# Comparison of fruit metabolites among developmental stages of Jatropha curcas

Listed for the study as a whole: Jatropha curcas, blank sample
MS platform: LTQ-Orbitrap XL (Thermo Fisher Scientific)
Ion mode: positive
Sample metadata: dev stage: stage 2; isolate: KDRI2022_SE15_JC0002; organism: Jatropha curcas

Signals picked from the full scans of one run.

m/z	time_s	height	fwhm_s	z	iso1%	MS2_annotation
130.086	442	1.6e6	9	-	-
247.129	445	7.0e5	14	1	12
121.122	456	2.2e6	22	-	-
102.091	462	2.4e6	9	-	-
145.050	466	2.0e6	7	-	-
293.008	471	2.9e6	53	1	8
102.091	471	2.6e6	20	-	-
103.112	471	8.3e5	52	-	-
121.122	473	2.3e6	20	-	-
118.086	473	1.6e6	13	1	6
236.184	475	1.0e6	276	-	-
118.086	476	1.8e6	9	1	5
121.122	488	2.6e6	15	-	-
102.091	488	2.5e6	10	-	-
150.058	490	1.3e6	10	-	-
103.112	490	8.0e5	10	-	-
102.091	492	2.6e6	19	-	-
222.061	492	1.3e6	11	-	-
121.122	496	2.5e6	13	-	-
158.003	496	8.6e5	26	-	-
150.058	497	1.7e6	32	1	6
103.112	497	8.8e5	17	-	-
222.061	503	1.9e6	19	1	8
145.050	503	1.8e6	13	-	-
158.003	505	1.0e6	30	-	-
102.091	507	2.7e6	17	-	-
103.112	516	8.9e5	10	-	-
102.091	518	2.8e6	34	-	-
121.122	518	2.4e6	8	-	-
256.129	520	7.8e5	26	1	11
175.023	525	1.1e6	7	-	-
121.122	532	2.2e6	12	-	-
210.061	536	1.0e7	23	1	6
193.034	536	3.8e6	21	1	6
175.024	536	2.3e6	16	1	7
409.019	538	5.2e6	27	1	12
230.990	538	2.5e6	27	1	7
121.122	538	2.5e6	12	-	-
215.016	538	1.7e6	27	-	-
103.112	538	8.9e5	14	-	-
601.046	538	7.2e5	21	1	18
308.021	539	7.0e5	23	2	22
103.112	545	7.7e5	7	-	-
102.091	546	2.5e6	11	-	-
262.998	548	9.0e5	62	1	8
121.122	552	2.4e6	13	-	-
144.102	557	2.4e6	17	1	7
102.091	559	2.6e6	13	-	-
102.091	563	2.9e6	13	-	-
103.112	563	1.0e6	17	-	-
121.122	565	2.9e6	17	-	-
158.003	567	1.1e6	18	-	-
136.061	572	1.1e6	7	-	-
102.091	574	2.4e6	14	-	-
136.062	576	4.1e7	7	-	-
150.058	576	7.7e6	5	1	5
247.129	578	1.2e6	7	-	-
135.065	578	9.8e5	7	1	16
222.061	579	2.1e6	9	1	7
265.092	579	9.7e5	9	1	10
210.061	583	1.3e7	10	1	6
193.034	583	5.2e6	10	1	6
409.019	583	4.9e6	14	1	13
230.990	583	2.1e6	12	1	6
215.016	583	1.6e6	14	1	6
308.021	583	7.7e5	12	2	19
601.046	583	7.2e5	12	1	22
175.024	584	3.3e6	10	1	5
102.091	584	2.8e6	22	-	-
102.091	590	2.3e6	9	-	-
158.003	593	9.6e5	11	-	-
188.128	595	9.2e5	11	1	10
103.112	599	8.5e5	21	-	-
102.091	601	2.6e6	11	-	-
158.003	601	1.1e6	8	-	-
256.129	601	9.2e5	12	1	10
102.091	603	2.6e6	8	-	-
121.122	609	2.5e6	17	-	-
145.049	610	1.6e6	11	-	-
158.003	612	1.3e6	15	1	5
102.091	616	3.0e6	21	1	6
121.122	616	2.6e6	9	-	-
145.050	616	1.4e6	11	-	-
103.112	616	9.1e5	9	-	-
810.414	618	3.0e6	325	2	90
609.280	618	2.1e6	330	1	35
121.122	622	2.7e6	25	-	-
102.091	629	2.5e6	7	-	-
121.122	631	2.2e6	9	-	-
307.083	633	9.3e6	15	2	22
102.091	633	2.3e6	7	-	-
308.081	635	8.1e5	15	2	21
613.159	635	7.6e5	13	1	20
121.122	642	2.3e6	9	-	-
102.091	652	2.8e6	39	-	-
121.122	652	2.5e6	22	-	-
103.112	652	8.7e5	69	-	-
145.049	656	1.4e6	18	-	-
113.035	662	1.8e6	32	-	-
121.122	664	2.4e6	12	-	-
145.049	670	1.2e6	18	-	-
102.091	678	2.6e6	8	-	-
121.122	682	2.2e6	10	-	-
132.102	684	3.4e6	8	-	-
102.091	684	3.2e6	17	-	-
145.049	688	1.3e6	35	-	-
158.003	690	1.3e6	11	-	-
221.092	693	8.2e5	12	1	10
102.091	695	2.3e6	12	-	-
121.122	695	2.0e6	11	-	-
245.077	699	9.4e6	11	1	10
113.035	699	6.6e6	9	1	4
489.146	699	1.4e6	9	1	20
132.102	702	1.2e7	9	1	6
132.102	704	1.2e7	13	1	6
121.122	706	1.9e6	11	-	-
182.081	706	8.9e5	6	-	-
102.091	711	2.6e6	17	-	-
145.049	711	1.1e6	7	-	-
182.081	713	4.4e6	17	-	-
219.134	717	7.4e5	11	1	9
145.049	721	1.0e6	11	-	-
193.131	721	9.2e5	9	2	21
348.070	723	1.6e6	7	1	8
182.081	726	7.4e6	7	1	10
158.003	726	1.3e6	7	-	-
132.102	728	1.5e7	12	1	14	C6H14NO2+
176.092	728	2.0e6	13	1	9
304.186	728	8.7e5	7	1	11
132.102	731	3.3e7	10	1	6
145.050	738	2.0e6	9	-	-
202.144	742	2.4e6	12	1	10
158.003	742	1.3e6	26	-	-
268.104	743	6.8e7	9	1	11
269.101	743	1.2e6	9	-	-
121.122	743	1.2e6	5	-	-
136.061	743	7.6e5	9	-	-
121.122	749	1.4e6	23	-	-
102.091	752	2.7e6	30	-	-
527.061	756	9.6e5	20	-	-
665.155	758	1.3e6	18	1	30
495.134	758	9.8e5	16	1	22
171.029	758	9.8e5	20	1	7
284.099	763	7.0e6	11	1	12
152.057	763	1.0e6	9	1	5
350.108	765	8.6e6	20	1	15
333.081	765	6.1e6	20	1	14
682.182	765	3.7e6	20	1	29
325.113	765	1.7e6	16	1	12
102.091	768	2.6e6	9	-	-
145.049	768	1.0e6	23	-	-
403.045	768	7.7e5	26	1	14
286.092	770	1.0e6	9	1	12
476.096	772	1.7e6	11	1	19
261.144	774	7.4e5	10	1	11
102.091	776	2.6e6	8	-	-
256.118	776	1.4e6	10	1	12
102.091	780	2.7e6	13	-	-
810.916	782	2.1e6	340	-	-
121.122	782	1.1e6	31	-	-
811.417	782	9.9e5	337	-	-
158.003	784	1.8e6	15	1	4
189.123	788	1.1e6	9	1	9
314.144	788	8.4e5	10	1	14
538.127	791	7.0e5	11	1	16
315.071	793	6.4e6	12	1	15
333.081	793	2.6e6	13	1	15
350.108	793	2.1e6	13	1	13
682.182	793	9.2e5	10	1	26
158.003	805	1.7e6	9	-	-
121.122	808	1.1e6	21	-	-
102.091	810	2.9e6	23	-	-
158.003	818	1.7e6	49	-	-
145.049	824	9.0e5	44	-	-
217.155	826	2.4e6	9	1	11
286.092	826	1.1e6	9	1	13
333.081	828	2.8e6	11	1	16
144.065	828	7.8e5	13	-	-
447.208	828	7.4e5	9	1	21
315.071	829	6.7e6	11	1	14
102.091	829	2.8e6	17	-	-
512.160	831	1.8e6	10	1	21
433.229	837	8.3e5	8	1	18
121.122	839	8.8e5	39	-	-
139.039	847	7.9e5	6	1	13
245.065	850	7.2e6	11	1	10
227.055	850	3.1e6	11	1	10
102.091	850	3.0e6	26	-	-
209.044	850	2.7e6	11	1	11
262.092	850	2.2e6	11	1	13
166.086	850	1.8e6	7	1	8
139.039	850	1.4e6	7	1	7
345.081	852	7.9e6	11	1	15
121.086	854	6.9e5	7	1	4
145.050	859	8.1e5	15	-	-
406.035	861	2.2e6	11	1	16
254.139	861	2.0e6	9	1	14
425.066	861	1.2e6	11	1	19
282.019	863	8.2e5	17	-	-
430.065	869	9.4e5	12	1	14
145.050	873	7.6e5	12	-	-
102.091	875	2.4e6	5	-	-
167.090	876	2.0e6	5	1	7
166.086	880	3.7e7	8	1	10	C9H12NO2+
120.081	881	2.7e6	8	1	9
166.086	883	1.4e7	7	-	-	C9H12NO2+
102.091	887	2.5e6	7	-	-
195.123	888	1.2e6	9	1	8
102.091	892	2.8e6	15	-	-
121.122	892	7.6e5	11	-	-
102.091	896	2.3e6	7	-	-
219.134	898	3.3e6	9	1	9
158.003	898	1.9e6	9	-	-
220.118	907	8.8e6	9	1	10
246.145	907	8.6e5	9	1	8
102.091	910	2.6e6	7	-	-
260.160	912	8.2e5	9	1	12
102.091	918	2.8e6	13	-	-
102.091	924	2.7e6	19	-	-
203.139	927	2.7e6	9	1	10
233.149	927	1.4e6	9	1	10
189.123	927	1.0e6	9	1	8
102.091	940	2.7e6	8	-	-
158.003	940	2.2e6	24	-	-
247.129	944	8.6e5	10	1	9
158.003	946	2.0e6	12	-	-
261.144	948	1.1e6	10	1	10
102.091	952	2.7e6	17	-	-
289.070	952	1.1e6	10	1	16
102.091	965	2.4e6	7	-	-
102.091	976	2.9e6	29	-	-
229.155	976	1.4e6	17	1	11
502.119	988	2.3e6	14	1	24
304.186	992	8.9e5	10	1	15
102.091	994	2.5e6	15	-	-
102.091	996	2.9e6	6	-	-
158.003	997	2.4e6	40	1	5
208.060	999	1.1e6	9	1	11
102.091	1005	2.5e6	6	-	-
355.102	1005	1.3e6	8	1	15
461.224	1007	7.8e5	10	1	18
395.156	1011	8.0e5	8	1	16
102.091	1013	2.7e6	19	-	-
158.003	1013	2.3e6	12	-	-
158.003	1016	2.2e6	9	-	-
102.091	1022	2.7e6	24	-	-
453.139	1027	6.9e6	9	1	24
599.160	1027	3.2e6	14	1	28
200.092	1027	2.3e6	9	1	11	C9H14NO4+
581.150	1029	1.4e6	11	1	30
281.113	1033	7.9e5	7	1	14
188.070	1033	7.1e5	5	1	16
205.097	1035	5.2e6	7	1	11
231.170	1035	1.8e6	9	1	12
315.071	1042	4.4e6	11	1	14
502.119	1042	3.0e6	11	1	22
333.081	1042	8.4e5	11	1	16
485.092	1042	8.4e5	11	1	23
986.204	1042	7.7e5	7	1	47
102.091	1048	2.8e6	8	-	-
158.003	1048	1.9e6	19	-	-
579.149	1050	1.1e6	10	1	36
331.102	1050	8.7e5	8	1	13
1258.157	1056	1.0e6	11	1	61
725.207	1057	7.5e5	8	1	41
342.176	1061	1.9e6	10	1	14
102.091	1067	2.6e6	19	-	-
158.003	1067	2.1e6	19	-	-
215.608	1073	1.0e6	9	2	23
102.091	1075	2.3e6	11	-	-
312.165	1080	1.2e6	9	1	12
102.091	1084	2.1e6	10	-	-
102.091	1088	3.0e6	8	-	-
467.081	1090	9.0e5	9	1	24
583.165	1097	1.0e7	13	1	30
102.091	1097	2.9e6	22	-	-
565.155	1097	2.5e6	13	1	27
957.084	1100	8.4e5	10	1	44
257.138	1102	8.4e5	8	1	13
438.103	1103	2.7e6	8	1	20
147.044	1107	2.1e6	5	-	-
467.118	1108	4.0e6	15	1	25
449.107	1110	3.8e6	11	1	22
420.186	1110	8.0e5	8	1	15
339.107	1112	2.7e7	10	1	17
147.044	1112	8.1e6	8	1	10
409.071	1112	8.8e5	15	1	17
481.061	1115	8.4e5	14	1	20
406.164	1124	1.5e6	31	1	19
102.091	1129	2.8e6	18	-	-
102.091	1133	2.5e6	13	-	-
158.003	1135	2.1e6	18	-	-
102.091	1137	2.7e6	15	-	-
997.079	1137	1.2e6	18	1	48
245.186	1139	7.3e5	11	1	14
581.150	1141	3.7e6	11	1	28
291.086	1144	6.6e6	11	1	16
941.089	1146	1.5e6	11	1	41
1128.137	1146	7.0e5	9	1	53
369.118	1151	1.3e6	9	1	20
437.144	1153	1.4e7	9	1	23
102.091	1157	2.5e6	9	-	-
158.003	1158	1.7e6	24	-	-
467.081	1160	4.7e6	7	1	22
654.129	1160	1.3e6	8	1	27
364.655	1163	7.3e5	7	2	37
970.115	1165	3.3e6	17	1	44
289.142	1167	2.2e6	8	2	32
783.067	1168	2.0e7	13	1	38
102.091	1168	2.7e6	15	-	-
245.186	1175	9.1e5	8	1	11
941.089	1178	3.8e6	10	1	46
799.062	1178	2.7e6	12	1	37
1128.137	1178	2.2e6	10	1	51
158.003	1180	1.4e6	9	-	-
986.110	1180	7.8e5	14	1	47
102.091	1182	2.5e6	20	-	-
959.099	1186	9.8e5	20	1	43
1146.148	1187	7.4e5	11	1	57
158.003	1189	1.8e6	8	-	-
306.134	1191	1.0e6	9	2	36
102.091	1195	2.6e6	14	-	-
565.155	1197	1.6e7	9	1	28
451.123	1200	3.4e6	16	1	24
102.091	1200	2.7e6	14	-	-
433.113	1202	1.1e6	16	1	23
605.150	1203	2.7e6	9	1	32
965.089	1203	1.6e6	11	1	49
299.076	1203	1.4e6	9	1	15
437.108	1203	8.3e5	9	1	22
102.091	1209	2.8e6	6	-	-
158.003	1213	1.9e6	22	-	-
988.126	1213	1.2e6	19	1	46
801.078	1215	2.9e6	21	1	38
102.091	1215	2.6e6	19	-	-
102.091	1220	2.7e6	9	-	-
1144.132	1224	1.3e6	13	1	52
957.083	1226	2.6e6	11	1	44
939.073	1226	7.3e5	11	1	46
412.218	1231	1.6e6	10	1	19
449.107	1235	3.7e7	10	1	23
783.067	1243	3.1e6	26	1	39
1122.127	1243	7.3e5	15	1	50
158.003	1244	1.7e6	43	-	-
302.207	1248	1.2e6	9	1	16
1184.127	1252	1.1e6	15	1	59
997.079	1253	4.5e6	13	1	47
449.107	1257	2.3e7	8	1	22
412.218	1260	1.5e6	10	1	18
102.091	1268	2.7e6	28	-	-
781.051	1271	1.6e6	34	1	38
102.091	1275	2.3e6	12	-	-
619.092	1276	2.9e6	10	1	28
986.110	1281	3.4e6	34	1	47
158.003	1283	1.4e6	12	-	-
799.062	1285	1.2e7	36	1	38
491.118	1292	2.3e6	10	1	25
413.181	1297	3.5e6	8	2	50
997.078	1297	2.5e6	12	1	51
158.003	1298	1.5e6	19	-	-
398.176	1302	1.7e7	8	2	47
795.346	1302	2.8e6	8	1	46
212.118	1302	2.1e6	10	1	12
882.215	1302	7.0e5	8	2	82
227.128	1305	7.5e5	8	1	10
158.003	1307	2.0e6	7	-	-
430.174	1312	1.2e7	8	2	52
158.003	1312	1.9e6	26	-	-
595.165	1313	3.7e6	8	1	31
102.091	1313	2.5e6	11	-	-
415.168	1317	1.4e7	8	2	53
829.330	1317	2.2e6	8	1	51
589.155	1318	1.0e6	10	1	29
435.118	1320	8.0e5	8	-	-
771.104	1325	5.6e6	10	1	36
958.152	1325	1.5e6	8	1	50
785.083	1328	5.0e6	20	1	38
972.131	1328	1.2e6	22	1	47
102.091	1333	2.5e6	10	-	-
433.113	1334	3.7e7	10	1	23
158.003	1352	2.0e6	48	-	-
449.107	1354	2.6e6	11	1	22
102.091	1354	2.5e6	25	-	-
465.102	1355	7.8e5	9	1	24
102.091	1363	2.4e6	8	-	-
684.311	1369	3.2e6	9	2	77
102.091	1372	2.3e6	7	-	-
569.186	1376	8.3e5	10	1	31
618.290	1378	1.0e6	10	2	64
323.112	1382	1.3e6	10	1	17
102.091	1386	2.6e6	11	-	-
158.003	1393	1.8e6	7	-	-
520.232	1393	1.4e6	16	1	25
435.128	1395	4.2e6	15	1	23
579.170	1395	2.8e6	9	1	30
214.180	1395	7.0e5	9	1	13
451.123	1396	2.7e6	9	1	24
305.065	1396	8.7e5	9	1	12
102.091	1402	2.6e6	22	-	-
158.003	1404	2.0e6	9	-	-
